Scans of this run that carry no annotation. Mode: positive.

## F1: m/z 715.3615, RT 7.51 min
- above 50% of base peak: 455.3340
- 10-50%: 456.3356, 184.0751, 189.0785, 713.4377, 85.1098, 343.3062, 455.4093
- below 10%: 171.0739, 587.2476

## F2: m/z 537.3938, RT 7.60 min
- above 50% of base peak: 537.3940
- below 10%: 243.8847, 315.1985, 279.2672, 219.1527, 298.9798, 188.0823, 307.8610, 105.0936, 242.2763

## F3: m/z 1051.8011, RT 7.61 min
- above 50% of base peak: 537.3953
- 10-50%: 538.3983, 539.3937
- below 10%: 322.1130, 636.0125, 780.2908, 537.1725, 218.0828, 612.2210, 267.1960

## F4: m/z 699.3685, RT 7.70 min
- above 50% of base peak: 439.3416
- 10-50%: 184.0757, 440.3447, 99.0543, 395.3128
- below 10%: 397.0913, 342.3044, 375.2467, 441.3472, 524.3666

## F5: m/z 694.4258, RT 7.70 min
- above 50% of base peak: 184.0764
- 10-50%: 694.4265, 439.3388, 185.0769, 341.2966
- below 10%: 552.3976, 282.0371, 692.4237, 393.2188, 395.2397

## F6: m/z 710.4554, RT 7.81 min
- above 50% of base peak: 184.0756
- 10-50%: 660.4133, 125.0070, 185.0797, 569.3623, 175.1037, 624.3156, 484.3622, 477.3617, 661.4266

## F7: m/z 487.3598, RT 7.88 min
- above 50% of base peak: 487.3603
- 10-50%: 482.3441, 422.8328, 180.8209, 98.0870, 118.0897, 400.8451
- below 10%: 427.3000, 165.0547, 204.0984

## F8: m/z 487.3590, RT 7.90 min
- above 50% of base peak: 487.3600
- 10-50%: 204.1205, 337.1504, 329.8792, 167.0830, 325.2096
- below 10%: 243.1369, 139.0809, 357.2346, 203.0598

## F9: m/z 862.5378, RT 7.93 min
- above 50% of base peak: 184.0771, 537.3907
- 10-50%: 538.3943, 350.2713, 862.5463, 349.2200, 860.5286, 685.4185, 129.1227, 139.0997

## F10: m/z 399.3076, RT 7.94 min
- above 50% of base peak: 399.3043
- 10-50%: 296.2964, 318.1579, 245.0812, 135.0875, 189.0239, 184.0693, 257.1543, 144.1093, 107.0897

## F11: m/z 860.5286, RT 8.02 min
- above 50% of base peak: 184.0776
- 10-50%: 537.3884, 860.5306, 185.0777, 347.2551
- below 10%: 349.2658, 377.2766, 842.5266, 670.4157, 718.4631

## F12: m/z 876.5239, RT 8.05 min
- above 50% of base peak: 184.0780
- 10-50%: 537.3878, 876.5275, 363.2882, 478.3292, 365.1346, 361.1458, 286.9801, 872.5693, 62.0091

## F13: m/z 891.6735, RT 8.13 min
- above 50% of base peak: 537.3945
- 10-50%: 538.3981, 184.0761, 539.4012
- below 10%: 377.2668, 540.3856, 378.3059

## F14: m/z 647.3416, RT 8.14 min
- above 50% of base peak: 184.0770, 647.3452
- 10-50%: 179.0745, 197.0579, 377.2769, 135.0855, 140.0770, 86.1051, 185.0781, 376.2761

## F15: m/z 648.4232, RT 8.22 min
- above 50% of base peak: 184.0771
- below 10%: 133.1057, 56.9745, 113.0702, 347.2222, 367.9698, 195.1813, 217.0420, 194.0167, 132.1009

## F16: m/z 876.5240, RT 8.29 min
- above 50% of base peak: 184.0753
- 10-50%: 537.3984, 363.2749, 182.1034, 96.9563, 184.1396, 455.7068, 86.1031
- below 10%: 302.2336, 363.2486

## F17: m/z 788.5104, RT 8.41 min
- above 50% of base peak: 184.0769
- 10-50%: 788.5114, 537.3957, 404.2824, 186.0851, 277.1287, 537.4858, 184.1179, 179.1087, 274.9325

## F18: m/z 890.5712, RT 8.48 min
- above 50% of base peak: 537.3905, 184.0757
- 10-50%: 377.3040, 538.3871, 56.9969, 890.5721, 888.5463, 378.3015, 228.9767, 377.2537

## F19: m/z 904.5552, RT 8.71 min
- above 50% of base peak: 184.0752
- 10-50%: 389.3045, 537.3893, 393.3404, 391.2797, 904.5586, 185.0806, 506.3627, 176.2260, 342.3205

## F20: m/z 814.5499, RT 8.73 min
- above 50% of base peak: 184.0765
- 10-50%: 537.3892, 655.4898, 671.4799, 538.4024, 455.1628
- below 10%: 684.5806, 675.5916, 185.0806, 215.0608

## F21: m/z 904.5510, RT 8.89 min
- above 50% of base peak: 184.0743, 537.3906
- 10-50%: 389.3001, 904.5589, 337.2608, 387.2968, 185.0895, 387.0817, 886.5346, 538.3999

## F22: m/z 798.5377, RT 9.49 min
- above 50% of base peak: 184.0766
- 10-50%: 153.1545, 367.1273, 175.1378, 342.7766, 614.5937, 125.0047, 439.2443, 207.1593, 182.0012

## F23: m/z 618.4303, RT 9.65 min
- above 50% of base peak: 615.4437, 616.4411
- 10-50%: 616.5804, 597.2035, 189.1084, 367.3211, 210.1163, 201.1437, 329.9548, 188.1038

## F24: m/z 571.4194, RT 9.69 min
- above 50% of base peak: 571.4150
- 10-50%: 124.0906, 569.3823, 146.9176, 353.0051, 328.8182, 387.1798, 236.9985, 263.0879, 311.2983

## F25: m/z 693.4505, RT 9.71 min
- above 50% of base peak: 693.4567
- 10-50%: 505.3468, 691.4736, 506.3514, 463.3039, 397.2191, 691.4272, 211.0934, 437.2086
- below 10%: 260.9232

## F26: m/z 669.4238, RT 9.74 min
- above 50% of base peak: 669.4297
- 10-50%: 667.4492, 227.1258, 353.2385, 229.1403, 87.0529, 418.2468, 643.5840, 133.0299, 336.1949

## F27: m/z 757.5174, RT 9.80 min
- above 50% of base peak: 184.0760
- 10-50%: 757.5140, 117.0953, 215.1492, 233.1768, 740.5244, 755.4502, 245.1725, 175.1341, 97.0831

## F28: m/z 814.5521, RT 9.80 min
- above 50% of base peak: 184.0753
- 10-50%: 814.5537, 185.0759, 478.3550, 797.9106, 118.1020, 182.8382, 480.9105, 627.5985, 146.9189

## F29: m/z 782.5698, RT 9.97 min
- above 50% of base peak: 184.0773, 782.5752
- 10-50%: 124.0961, 233.1807, 277.0730, 125.0962, 295.1979, 698.4684, 663.4961, 687.6445

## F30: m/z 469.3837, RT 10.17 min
- above 50% of base peak: 469.3861
- 10-50%: 295.9318, 132.1122, 175.0142, 89.0706, 233.0799, 364.3256
- below 10%: 154.1598, 176.1283, 150.0999

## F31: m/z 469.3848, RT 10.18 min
- above 50% of base peak: 469.3840
- 10-50%: 162.0547, 215.0171, 95.0961, 162.9999, 163.0735, 334.1315, 113.0680, 142.0976, 283.1738

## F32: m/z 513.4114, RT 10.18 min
- above 50% of base peak: 513.4097
- 10-50%: 468.2242, 449.2534, 401.1148, 428.3433, 119.0091, 316.1823, 107.9697, 283.2646, 116.0591

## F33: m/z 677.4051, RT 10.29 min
- above 50% of base peak: 495.2656, 551.3246, 663.4489, 607.3894
- 10-50%: 439.1946, 608.3894, 677.4073, 552.3353, 88.0577, 496.2625

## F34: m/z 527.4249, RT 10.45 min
- above 50% of base peak: 527.4240
- 10-50%: 525.3994, 357.1500, 382.1747, 176.0677, 256.1735, 357.2200, 525.4336, 310.1322, 193.0129

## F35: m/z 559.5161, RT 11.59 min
- above 50% of base peak: 559.5142
- 10-50%: 557.4966, 284.9700, 415.2962, 557.4469, 147.8511, 458.1713, 178.8881, 99.1172, 271.1161

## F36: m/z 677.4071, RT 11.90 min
- above 50% of base peak: 677.4073
- 10-50%: 632.4061, 675.5669, 663.4655, 663.5820, 607.3940, 475.3100, 613.3137, 231.0996, 133.0943

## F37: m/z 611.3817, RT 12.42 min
- above 50% of base peak: 609.4117
- 10-50%: 282.3165, 268.2972, 608.6728, 609.3467, 609.3030, 609.6642, 162.0515, 414.4394, 134.0354

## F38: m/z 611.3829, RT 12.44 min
- above 50% of base peak: 609.4146
- 10-50%: 608.6650, 282.3141, 402.7238, 609.6689, 384.0645, 134.0271, 210.0556, 520.5778, 245.2206

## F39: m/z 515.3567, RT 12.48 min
- above 50% of base peak: 256.2621, 512.4946, 469.3014, 147.0183, 513.4080, 299.2444, 457.2479, 315.0983, 185.8969, 82.9564

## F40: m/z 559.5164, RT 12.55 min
- above 50% of base peak: 559.5135
- 10-50%: 286.7608, 515.3189, 216.9266, 226.9572, 294.9430, 142.1094, 264.0403, 419.2097, 148.9865

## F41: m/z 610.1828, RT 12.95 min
- above 50% of base peak: 355.0721, 356.0703, 285.0097
- 10-50%: 282.3140, 221.0861, 418.9949, 167.0588, 239.0970, 299.0651, 266.9990

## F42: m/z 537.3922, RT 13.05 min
- above 50% of base peak: 537.3925
- 10-50%: 282.2740, 124.0928, 363.7939, 311.1230, 369.2091, 535.3310, 287.1169, 489.6648, 381.1486

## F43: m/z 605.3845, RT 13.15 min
- above 50% of base peak: 537.3943
- 10-50%: 603.4076, 538.4023, 216.9345, 220.9395, 520.5903, 539.3925, 158.9624, 519.2095, 369.2061

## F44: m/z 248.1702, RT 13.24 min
- above 50% of base peak: 124.0932
- 10-50%: 148.0900, 141.0736, 152.0864, 115.0656, 125.0972, 216.1409, 161.0695, 149.0951, 166.1160

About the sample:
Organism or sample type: Mus musculus
Mass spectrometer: maXis
Study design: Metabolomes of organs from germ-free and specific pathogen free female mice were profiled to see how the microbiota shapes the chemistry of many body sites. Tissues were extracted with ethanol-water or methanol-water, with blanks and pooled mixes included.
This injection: method: extraction methanol-water (1:1); C18 positive ESI; sex: female; extract: methanol-water (1:1); health: healthy; genotype: germ free
Study: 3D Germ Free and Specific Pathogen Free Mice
